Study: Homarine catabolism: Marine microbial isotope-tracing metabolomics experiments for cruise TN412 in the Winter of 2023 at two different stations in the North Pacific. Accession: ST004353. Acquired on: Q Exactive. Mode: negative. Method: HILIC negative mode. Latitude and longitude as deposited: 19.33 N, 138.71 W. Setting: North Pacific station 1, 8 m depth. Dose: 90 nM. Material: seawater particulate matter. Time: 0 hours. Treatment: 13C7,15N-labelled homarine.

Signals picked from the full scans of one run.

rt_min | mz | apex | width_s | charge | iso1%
2.72 | 93.017 | 2.6e4 | 6 | - | -
2.73 | 103.003 | 2.8e4 | 7 | - | -
2.75 | 214.081 | 1.4e5 | 18 | - | -
2.76 | 221.154 | 4.2e4 | 17 | - | -
2.76 | 379.882 | 3.6e4 | 13 | - | -
2.76 | 239.113 | 3.4e4 | 113 | - | -
2.76 | 238.128 | 3.3e4 | 16 | - | -
2.76 | 239.107 | 2.4e4 | 5 | - | -
2.78 | 61.027 | 7.9e4 | 17 | - | -
2.78 | 396.989 | 3.1e4 | 5 | - | -
2.79 | 61.010 | 3.6e4 | 6 | - | -
2.81 | 157.012 | 3.8e4 | 17 | - | -
2.81 | 123.765 | 2.4e4 | 24 | - | -
2.82 | 61.027 | 7.0e4 | 30 | - | -
2.82 | 80.916 | 4.0e4 | 9 | - | -
2.84 | 313.910 | 5.5e4 | 46 | - | -
2.85 | 61.017 | 5.1e4 | 4 | - | -
2.85 | 148.025 | 3.3e4 | 8 | - | -
2.87 | 214.080 | 1.7e5 | 21 | - | -
2.87 | 154.998 | 5.0e4 | 5 | - | -
2.88 | 91.029 | 3.7e4 | 6 | - | -
2.88 | 79.956 | 2.6e4 | 9 | - | -
2.92 | 212.017 | 3.8e4 | 15 | - | -
2.92 | 144.975 | 2.9e4 | 7 | - | -
2.93 | 473.283 | 5.8e4 | 56 | - | -
2.95 | 337.906 | 2.3e5 | 150 | - | -
2.95 | 339.904 | 1.2e5 | 17 | - | -
2.95 | 93.017 | 4.0e4 | 9 | - | -
2.95 | 94.992 | 3.2e4 | 7 | - | -
2.96 | 207.945 | 3.9e4 | 8 | - | -
2.96 | 143.071 | 2.7e4 | 14 | - | -
2.98 | 228.070 | 3.5e4 | 8 | - | -
3.01 | 65.013 | 1.0e5 | 8 | - | -
3.01 | 109.010 | 4.6e4 | 14 | - | -
3.01 | 222.970 | 2.5e4 | 11 | - | -
3.02 | 132.056 | 1.1e5 | 5 | - | -
3.02 | 91.029 | 9.9e4 | 6 | - | -
3.02 | 121.051 | 6.5e4 | 5 | - | -
3.02 | 133.051 | 3.9e4 | 5 | - | -
3.02 | 136.051 | 3.4e4 | 5 | - | -
